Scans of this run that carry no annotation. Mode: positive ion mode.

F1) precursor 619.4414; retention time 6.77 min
productMz = np.array([619.4403,602.0333,558.0185,540.0068,477.9892,475.9914,455.9923,413.9807,395.9703,393.9737,373.9576,371.9722,352.9412,351.9594,349.9629,336.9480,331.9575,329.9612,309.9483,292.9290,290.9312,289.9450,288.9297,287.9452,285.9532,274.9272,269.9374,268.9134,267.9414,254.9290,248.9164,247.9348,246.9277,245.9391,212.9148,204.9720])
i = np.array([100,2,4,13,2,4,4,2,1,3,2,1,2,2,3,2,3,2,2,1,4,3,1,2,1,2,2,3,2,2,3,2,3,8,2,1])

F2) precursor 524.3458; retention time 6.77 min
productMz = np.array([524.3465,522.3225,517.9881,509.4000,509.3162,471.0677,456.3728,421.2758,355.3037,354.2995,341.3094,339.2899,336.0034,327.2048,281.1782,281.0066,267.2681,257.2671,252.1456,215.1437,214.1362,202.1020,186.1313,184.0732,175.1415,157.1067,153.0154,135.0849,117.0928,106.0531,81.0323])
i = np.array([100,2,2,2,2,2,3,4,3,2,7,3,2,2,4,2,2,3,2,2,2,3,5,2,4,3,2,3,5,3,3])

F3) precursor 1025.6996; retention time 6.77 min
productMz = np.array([1025.6991,1023.7559,1022.7632,1021.7769,1021.5882,1009.2733,1001.5740,997.0179,993.2192,985.1008,983.7036,951.0574,949.6835,941.1115,912.4386,911.0703,908.2385,891.0354,867.0750,803.5779,677.4466,638.3975,619.4332,601.8074,535.2222,341.0651,233.0129,229.0842,228.1319,181.1058,117.0898,102.9059])
i = np.array([100,2,3,2,1,2,2,1,1,2,1,2,3,2,1,2,2,1,1,1,2,2,2,1,2,2,2,2,2,2,2,1])

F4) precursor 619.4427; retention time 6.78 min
productMz = np.array([619.4407,558.0190,540.0088,477.9917,475.9945,457.9859,455.9942,415.9730,413.9812,393.9723,371.9722,353.9578,351.9720,333.9541,331.9547,329.9572,327.9587,291.9381,290.9289,289.9448,288.9296,287.9469,285.9527,274.9315,269.9406,267.9424,263.9506,248.9204,247.9342,246.9191,245.9382,227.9258,204.9753,183.9498,182.9667,168.0010])
i = np.array([100,4,10,5,5,3,4,3,4,4,2,2,2,3,4,2,2,2,3,3,2,4,3,3,3,3,1,2,5,5,6,2,3,2,2,2])

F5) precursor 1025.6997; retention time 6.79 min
productMz = np.array([1025.6990,1023.7784,1023.4789,1022.9346,1022.7500,1008.1576,1005.4327,981.2923,970.0375,952.0811,896.4156,851.5797,826.1208,683.5779,598.1335,566.2631,558.3548,506.3319,496.0157,424.2405,357.0053,355.2801,338.9988,276.1857,240.2639,117.0905])
i = np.array([100,1,1,4,2,1,2,1,2,2,2,3,2,2,1,1,1,1,1,1,2,2,2,2,1,2])

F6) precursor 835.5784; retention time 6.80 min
productMz = np.array([835.5776,833.5821,833.3286,833.1415,833.0055,831.6180,828.9431,826.0569,816.3421,794.5281,793.5458,791.0947,787.5218,783.9995,753.0538,723.0297,657.3279,577.5234,553.1143,539.0325,512.6268,399.3160,384.0210,357.2307,339.3057,318.2069,271.1483,261.0369,251.3072,227.1345,215.0006,189.0125,184.0779,149.0472,108.9731,85.0967])
i = np.array([100,1,2,2,2,1,2,1,1,4,2,1,1,2,1,1,1,1,2,1,1,1,2,1,2,2,2,1,1,2,1,3,4,2,3,2])

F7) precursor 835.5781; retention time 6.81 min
productMz = np.array([835.5786,833.7588,832.7087,832.6358,831.6398,814.5878,807.0836,794.5322,793.5448,790.5145,782.5195,771.4836,763.7025,753.9824,711.3448,697.5154,661.5336,649.6471,612.0773,585.0190,578.5192,575.5025,537.5549,525.2095,505.3429,448.3028,447.3087,389.2437,356.9812,300.0367,241.0210,223.1331,215.1510,184.0687,158.1287,129.0590])
i = np.array([100,1,1,1,1,1,1,2,2,1,1,1,1,1,1,1,1,1,1,1,1,1,1,1,1,1,1,1,1,1,1,1,1,2,1,1])

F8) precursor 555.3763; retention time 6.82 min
productMz = np.array([555.3812,552.8642,552.3671,519.1486,498.3574,495.4041,325.2906,269.0727,244.1665,242.2903,215.1579,186.1228,161.1205,135.1006,117.0894])
i = np.array([100,5,3,3,3,3,3,3,3,2,3,6,3,3,4])

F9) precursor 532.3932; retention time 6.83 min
productMz = np.array([532.3917,349.2595,291.2168,251.1865,233.1752,204.1534,176.1352,175.1339,166.1322,146.1135,137.1041,118.0953,117.0913,115.0756,108.0859,101.0953,99.0807])
i = np.array([28,4,7,5,37,8,9,78,3,13,5,8,100,7,7,4,8])

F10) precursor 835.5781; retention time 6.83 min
productMz = np.array([835.5802,833.5332,833.2851,832.2710,831.6074,809.9747,795.6215,794.5237,793.5278,776.5464,766.6116,733.5855,661.4309,593.5958,577.5164,575.5151,562.3727,527.6213,512.1739,449.2951,419.0761,407.8622,407.2955,353.0128,332.2059,283.0213,249.1905,231.1218,215.1233,184.0661,175.1375,163.0321,157.1249,139.0733,117.0899,100.0827])
i = np.array([100,1,1,1,1,1,1,1,1,1,1,1,1,1,1,1,1,1,1,1,1,1,1,1,1,1,1,1,1,1,1,1,1,1,1,1])

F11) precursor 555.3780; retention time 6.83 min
productMz = np.array([555.3781,552.3632,215.1468,157.1054,117.0915])
i = np.array([100,4,3,3,5])

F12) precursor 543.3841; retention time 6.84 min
productMz = np.array([505.3347,487.3218,447.2905,389.2527,371.2426,313.1954,292.2176,291.2186,244.1668,233.1766,215.1467,186.1253,176.1384,175.1331,157.1036,118.0949,117.0908,101.0943,99.0799,81.0305])
i = np.array([4,4,4,5,4,4,3,8,9,28,22,42,6,44,12,8,100,6,7,37])

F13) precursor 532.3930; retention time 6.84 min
productMz = np.array([532.3874,407.3045,367.2689,292.2243,291.2183,234.1746,233.1752,204.1541,176.1381,175.1341,146.1138,118.0932,117.0910,115.0757,101.0956,99.0807,87.0456])
i = np.array([5,5,3,3,8,5,33,8,8,89,16,5,100,5,4,8,4])

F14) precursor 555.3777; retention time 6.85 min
productMz = np.array([555.3777,552.3699,371.2469,186.1239,175.1313,118.0964,117.0905,81.0307])
i = np.array([100,3,3,4,4,3,7,4])

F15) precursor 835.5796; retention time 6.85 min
productMz = np.array([835.5799,833.5174,832.6461,831.6214,822.5572,804.5535,803.5650,795.0508,794.5135,793.5402,679.4631,678.0443,646.9427,643.4489,632.2137,584.7236,544.6084,522.8555,487.1230,409.2820,399.7326,333.0109,245.1867,233.1230,210.9551,196.1263,184.0684,172.9491,136.9145,99.0867])
i = np.array([100,1,2,1,1,1,1,1,1,4,1,1,1,1,1,1,1,1,1,1,1,1,1,1,1,1,1,1,1,1])

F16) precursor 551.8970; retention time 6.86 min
productMz = np.array([543.8813,521.3837,487.3239,371.2470,302.2079,244.1668,233.1685,215.1464,213.1081,191.0611,186.1248,175.1347,117.0911,101.0963,81.0304])
i = np.array([14,9,16,11,13,42,15,50,15,14,54,43,100,13,34])

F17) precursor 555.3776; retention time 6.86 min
productMz = np.array([555.3778,553.8716,186.1255,175.1325,117.0903])
i = np.array([100,3,4,3,10])

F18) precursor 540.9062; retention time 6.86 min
productMz = np.array([505.3349,487.3329,448.2967,447.3019,429.2814,389.2523,371.2404,331.2061,313.2005,292.2169,291.2184,273.1908,255.1557,244.1696,233.1762,215.1463,204.1546,186.1244,177.1192,176.1386,175.1347,157.1049,146.1164,139.0724,118.0935,117.0908,115.0762,99.0793,81.0309])
i = np.array([8,3,5,6,8,4,7,6,10,4,13,7,6,9,30,15,4,53,3,5,43,9,5,4,6,100,8,13,39])

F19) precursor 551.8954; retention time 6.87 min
productMz = np.array([544.8882,543.8825,543.3808,398.7983,371.2340,348.2277,331.2270,291.2169,273.1854,244.1687,233.1756,216.1473,215.1463,186.1248,176.1352,175.1339,117.0912,115.0750,101.0961,99.0803,81.0296])
i = np.array([8,28,12,8,9,7,10,13,20,37,44,9,41,49,8,61,100,9,12,13,32])

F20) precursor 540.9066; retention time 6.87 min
productMz = np.array([487.3231,447.2986,429.2866,390.2554,389.2464,371.2435,349.2539,331.2143,313.2019,291.2170,273.1837,255.1560,244.1685,233.1758,215.1473,187.1293,186.1246,175.1338,157.1034,135.1024,118.0941,117.0909,115.0733,101.0974,99.0792,81.0307])
i = np.array([6,7,5,4,8,8,3,6,11,17,4,6,12,33,23,4,53,50,15,4,5,100,4,4,5,30])

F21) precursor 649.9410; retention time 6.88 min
productMz = np.array([649.9388,647.4780,647.4473,647.3090,646.9200,646.4353,645.5215,629.5432,605.0264,602.0306,597.5527,523.1064,516.8587,513.5526,510.5133,508.5028,508.4613,464.0771,456.9912,422.7180,419.1058,375.0764,361.9187,349.2560,324.6980,318.9824,317.0589,308.2150,273.0112,249.1746,227.0266,222.1850,185.0751,159.0206,125.8870,87.0787])
i = np.array([100,10,13,6,6,10,8,10,7,7,9,6,6,5,7,10,5,9,5,11,6,6,7,6,6,8,5,8,9,5,7,11,9,6,7,8])

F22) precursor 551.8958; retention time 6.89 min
productMz = np.array([543.8793,543.3771,505.3289,487.3267,429.2859,331.2350,302.2084,291.2173,273.1932,244.1630,233.1772,215.1460,186.1243,175.1320,157.0974,117.0911,115.0745,99.0795,81.0306])
i = np.array([16,30,8,15,9,8,7,9,14,15,29,46,57,38,7,100,8,13,32])

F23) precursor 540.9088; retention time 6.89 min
productMz = np.array([505.3394,503.3163,487.3253,447.2924,429.2871,389.2526,371.2462,349.2598,331.2081,314.2024,313.2001,302.2044,291.2150,273.1826,255.1559,244.1674,233.1751,215.1440,213.1102,206.1388,204.1559,186.1254,175.1322,157.1026,146.1119,118.0937,117.0909,115.0758,99.0784,99.0410,81.0306])
i = np.array([8,3,12,14,7,6,5,4,9,3,11,5,14,4,8,14,27,32,4,4,4,33,40,18,4,6,100,5,17,4,44])

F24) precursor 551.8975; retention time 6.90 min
productMz = np.array([548.8625,543.8738,543.3826,505.3322,487.3276,389.2540,331.2117,273.1850,255.1766,244.1683,233.1783,215.1466,197.1142,186.1249,175.1329,157.1036,118.0955,117.0908,99.0790,81.0310])
i = np.array([12,10,30,21,21,17,12,11,13,57,18,76,13,88,71,32,12,100,26,19])

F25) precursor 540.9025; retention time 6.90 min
productMz = np.array([505.3452,497.2798,487.3284,447.2939,445.2741,429.2776,407.3129,389.2503,387.2462,368.2956,331.2193,313.1989,291.2195,273.6976,255.1554,244.1662,234.1813,233.1742,215.1485,186.1253,177.1199,175.1326,157.1064,135.0987,117.0913,115.0745,99.0806,97.0641,87.0443,81.0308])
i = np.array([4,4,5,12,6,6,4,20,4,4,9,7,12,4,4,5,5,27,18,54,5,46,14,3,100,11,4,4,5,31])

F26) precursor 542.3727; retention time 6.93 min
productMz = np.array([540.8618,505.3363,448.2943,447.2727,429.2912,389.2523,334.9633,331.2071,313.2075,292.2136,291.2182,273.1861,255.1577,244.1702,234.1720,233.1771,215.1458,214.1474,186.1257,175.1332,157.1064,118.0911,117.0908,115.0753,99.0785,81.0309])
i = np.array([6,13,12,12,8,30,6,9,8,9,8,10,13,13,6,25,39,10,76,41,17,8,100,22,10,49])

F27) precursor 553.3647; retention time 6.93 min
productMz = np.array([553.3661,551.3660,544.8749,544.3882,543.8893,543.3774,505.3420,472.3779,447.3035,292.2091,291.2152,273.1844,260.0528,255.1633,245.1632,244.1685,215.1482,196.0064,186.1238,176.1433,137.1078,119.0951,117.0933,115.9614,81.0301])
i = np.array([100,31,11,15,13,11,15,11,11,14,20,40,12,20,14,38,28,13,26,13,12,15,38,11,22])

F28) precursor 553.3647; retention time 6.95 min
productMz = np.array([553.3657,551.3634,550.6328,547.0123,543.8770,543.3705,503.3215,499.9886,472.9451,447.2898,423.2262,390.2643,389.2730,389.2518,361.2644,330.3166,255.1545,249.1056,233.1696,219.8966,215.1428,188.1388,186.1212,175.1348,140.9403,118.0957,117.0903,81.0299])
i = np.array([100,17,3,4,3,4,7,5,3,4,3,6,5,6,4,4,5,5,7,5,7,4,4,3,3,3,12,7])

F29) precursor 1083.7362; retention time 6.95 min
productMz = np.array([1083.7400,1081.8038,1081.1277,1080.8037,1080.2064,1061.8857,1049.5854,1045.1891,1044.9375,1044.5524,1013.0553,1001.0917,995.0289,993.1110,913.0126,909.6251,872.9218,869.9095,819.0380,812.0635,650.3887,631.1207,626.5908,623.6067,619.4107,502.0311,379.2681,362.9711,229.1615,133.9717,117.0794])
i = np.array([100,11,3,5,3,3,2,4,3,3,3,4,3,3,3,3,5,5,4,3,4,4,3,3,5,7,4,4,3,3,2])

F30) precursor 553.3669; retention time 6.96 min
productMz = np.array([553.3678,551.6313,551.3610,551.3219,550.6322,548.0595,543.6990,519.0248,506.3336,501.9015,495.0544,492.8379,476.3363,427.3160,397.7731,331.2352,331.1711,285.1731,244.1636,233.1765,215.1440,207.0634,188.1432,157.1019,117.0913,115.0760])
i = np.array([100,4,3,3,5,3,3,2,3,3,3,3,3,3,4,2,3,2,3,4,8,2,3,6,6,7])

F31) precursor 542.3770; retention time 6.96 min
productMz = np.array([499.2865,487.3268,448.3128,447.3012,391.3665,389.2654,371.2445,312.1936,284.7361,273.1785,233.1741,215.1522,186.1268,185.1075,177.0902,175.1319,166.1246,157.1270,157.1036,146.1111,118.0854,117.0898,115.0737,101.0944,99.9850,99.0802,87.0427,81.0307])
i = np.array([9,10,11,12,11,22,9,9,10,10,28,33,41,14,11,61,11,8,18,9,9,100,19,26,9,13,17,37])

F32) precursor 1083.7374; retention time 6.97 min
productMz = np.array([1083.7432,1081.7853,1080.8083,1080.5735,1080.3561,1079.8005,1061.2695,1045.0520,1027.7404,1009.7037,976.9724,937.6430,853.5920,783.0219,726.0482,693.5812,654.2338,517.2183,513.1770,497.2898,425.2865,393.0385,385.3424,339.7846,333.0284,314.1980,308.6948,240.8799,203.8475,175.1344,117.0896,117.0708])
i = np.array([100,5,4,2,2,2,2,2,2,2,2,2,2,2,3,3,4,2,2,2,3,4,2,2,2,4,3,2,4,2,4,3])

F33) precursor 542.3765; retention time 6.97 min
productMz = np.array([503.3105,501.2901,448.2983,447.2940,369.3506,331.2298,313.2100,311.1831,291.2195,255.1640,233.1786,215.1421,187.1236,186.1259,185.1176,175.1351,173.1175,157.1214,157.1044,156.0944,135.1026,117.1122,117.0909,116.0824,115.0764,101.0966,99.0825,81.0299])
i = np.array([12,5,7,6,7,5,10,7,20,5,18,11,5,15,30,27,8,11,11,9,6,5,100,6,24,12,6,34])

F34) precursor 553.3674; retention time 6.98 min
productMz = np.array([553.3672,551.6315,551.3709,550.8635,550.6401,550.5911,488.7837,487.3356,390.2592,369.3353,361.2909,273.1912,272.2070,261.0861,243.1612,242.0514,215.1450,206.1453,176.1433,173.1174,158.9869,157.1054,138.0643,115.0762,101.0578,81.9239,81.0289])
i = np.array([100,4,3,3,3,2,2,2,2,2,2,2,2,2,2,2,2,2,2,2,2,2,2,2,2,2,2])

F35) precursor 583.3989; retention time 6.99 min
productMz = np.array([583.3963,581.2124,580.8993,574.9039,572.4005,561.8604,547.4092,545.3608,371.2434,370.2506,354.2993,341.3029,331.2277,327.2843,311.1157,306.2589,256.2595,244.1790,233.1752,197.1449,180.9485,175.1115,153.0679,117.0904,117.0681,115.0732,103.0741])
i = np.array([100,4,2,2,2,2,2,2,2,2,2,2,3,2,2,2,2,3,2,2,2,3,3,3,3,3,2])

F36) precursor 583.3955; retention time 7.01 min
productMz = np.array([583.3967,581.3947,581.3632,580.9136,580.3764,578.2509,572.9078,563.1049,519.2530,502.5497,500.0849,464.2849,382.9889,371.2302,368.7460,309.2309,302.7091,291.2168,230.1947,215.1477,186.1240,175.1345,165.0696,124.0428,99.0818,99.0424])
i = np.array([100,1,1,5,1,1,1,1,1,1,1,1,2,2,1,1,1,1,1,2,2,4,1,1,1,2])

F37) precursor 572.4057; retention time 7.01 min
productMz = np.array([563.3813,524.4251,437.2131,430.2725,418.8035,389.2592,387.2466,331.2138,302.2173,292.2198,291.2130,289.2101,273.6967,264.0945,255.1590,244.1650,234.1796,233.2128,233.1754,215.1479,198.1228,186.1245,186.0974,176.1417,175.1337,120.0981,117.0915,100.0814,82.0327,81.0313])
i = np.array([27,10,8,9,9,10,9,20,8,9,18,12,8,8,19,9,9,12,18,29,9,100,11,10,45,8,81,13,9,53])

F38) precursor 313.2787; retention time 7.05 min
productMz = np.array([188.9863,153.0872,149.0593,131.0669,120.0112,119.0598,95.0529])
i = np.array([59,57,100,70,51,51,89])

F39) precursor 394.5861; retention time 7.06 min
productMz = np.array([392.7987,354.2857,348.1728,341.1562,337.1836,294.9413,290.8950,290.6856,289.1266,271.1121,236.2298,189.0676,189.0452,184.0663,173.0799,156.9905,89.0583])
i = np.array([47,50,85,65,85,56,100,47,59,47,56,59,53,71,74,82,68])

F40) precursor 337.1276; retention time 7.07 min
productMz = np.array([335.1718,329.1964,308.8835,283.2983,275.2802,236.2385,198.1905,196.8616,196.0669,191.0753,111.1171])
i = np.array([50,53,55,100,60,45,55,50,53,45,100])

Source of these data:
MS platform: impact
Method: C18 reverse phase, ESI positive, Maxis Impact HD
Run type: blank
Project: Malawi Legume Study
Accession: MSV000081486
